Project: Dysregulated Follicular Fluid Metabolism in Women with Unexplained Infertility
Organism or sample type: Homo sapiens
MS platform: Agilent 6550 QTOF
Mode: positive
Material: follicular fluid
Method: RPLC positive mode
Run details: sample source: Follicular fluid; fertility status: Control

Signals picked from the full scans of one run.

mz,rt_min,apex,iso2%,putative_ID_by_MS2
566.470,10.25,5.3e4,-,
398.430,10.25,5.0e4,-,
465.378,10.25,4.7e4,-,
405.367,10.25,4.6e4,-,
111.042,10.25,4.0e4,-,
435.376,10.25,3.8e4,-,
433.361,10.25,3.5e4,-,
475.291,10.25,3.4e4,-,
391.352,10.25,3.1e4,-,
368.229,10.25,2.7e4,-,
286.140,10.25,2.5e4,-,
331.222,10.25,2.3e4,-,
403.351,10.25,2.3e4,-,
368.420,10.30,1.5e5,-,
460.264,10.30,8.4e4,-,
568.484,10.30,8.0e4,-,
591.453,10.30,5.6e4,-,
383.324,10.30,4.8e4,-,
615.452,10.30,4.5e4,-,
505.418,10.30,4.4e4,16,
488.389,10.30,3.5e4,-,
460.358,10.30,3.4e4,-,
523.430,10.30,3.0e4,-,
584.255,10.30,2.6e4,-,
545.410,10.30,2.6e4,-,
656.535,10.30,2.3e4,35,
274.270,10.30,2.3e4,-,
640.544,10.36,2.9e5,-,
577.475,10.36,1.8e5,-,
617.469,10.36,1.7e5,-,
299.135,10.36,1.5e5,4,
585.264,10.36,1.2e5,8,
279.228,10.36,1.2e5,-,
638.528,10.36,9.8e4,-,
593.469,10.36,6.9e4,-,
595.487,10.36,5.9e4,-,
612.512,10.36,4.7e4,-,
415.206,10.36,4.1e4,-,
636.509,10.36,3.1e4,-,
417.367,10.36,3.0e4,-,
366.368,10.36,2.9e4,-,
594.481,10.36,2.8e4,-,
617.542,10.36,2.5e4,-,
589.438,10.36,2.4e4,-,
435.342,10.36,2.3e4,-,
297.237,10.36,2.2e4,-,
419.382,10.36,2.2e4,-,
484.468,10.40,1.3e6,5,
642.560,10.40,4.7e5,9,
619.485,10.40,3.9e5,-,
281.244,10.40,8.7e4,-,
579.490,10.40,8.0e4,-,
557.450,10.40,6.2e4,-,
263.233,10.40,4.8e4,-,
614.526,10.40,4.4e4,-,
573.444,10.40,3.9e4,-,
616.541,10.40,3.3e4,-,
447.341,10.40,3.3e4,-,
628.540,10.40,2.9e4,-,
245.223,10.40,2.6e4,-,
396.414,10.40,2.6e4,-,
299.254,10.40,2.2e4,-,
609.274,10.45,1.4e5,7,
575.460,10.45,1.1e5,-,
559.465,10.45,1.1e5,-,
596.514,10.45,5.8e4,-,
621.513,10.45,4.9e4,-,
551.323,10.45,3.3e4,-,
385.341,10.45,3.2e4,-,
597.442,10.45,3.2e4,-,
492.399,10.45,3.2e4,-,
597.509,10.45,3.0e4,-,
538.417,10.45,2.6e4,-,
615.487,10.45,2.4e4,-,
596.380,10.45,2.3e4,-,
414.292,10.45,2.1e4,-,
622.532,10.50,1.0e5,-,
561.480,10.50,7.2e4,-,
647.504,10.50,5.8e4,20,SM 30:1;O2; C35H71N2O6P [M+H]+
533.449,10.50,5.3e4,23,
369.347,10.50,5.1e4,-,
599.458,10.50,3.3e4,-,
512.499,10.54,5.7e6,6,
673.521,10.54,1.4e5,-,SM 32:2;O2; C37H73N2O6P [M+H]+
624.546,10.54,4.7e4,-,
539.541,10.54,4.0e4,-,
598.530,10.54,4.0e4,-,
884.596,10.54,3.0e4,-,
590.449,10.54,2.9e4,-,
862.615,10.54,2.8e4,-,
516.422,10.54,2.3e4,-,
670.465,10.54,2.3e4,-,
531.403,10.59,1.2e6,8,
576.460,10.59,1.9e5,-,
553.384,10.59,8.7e4,-,
429.367,10.59,7.1e4,-,
556.516,10.59,2.9e4,-,
355.279,10.59,2.3e4,-,
694.551,10.59,2.1e4,-,
592.456,10.65,2.0e5,-,
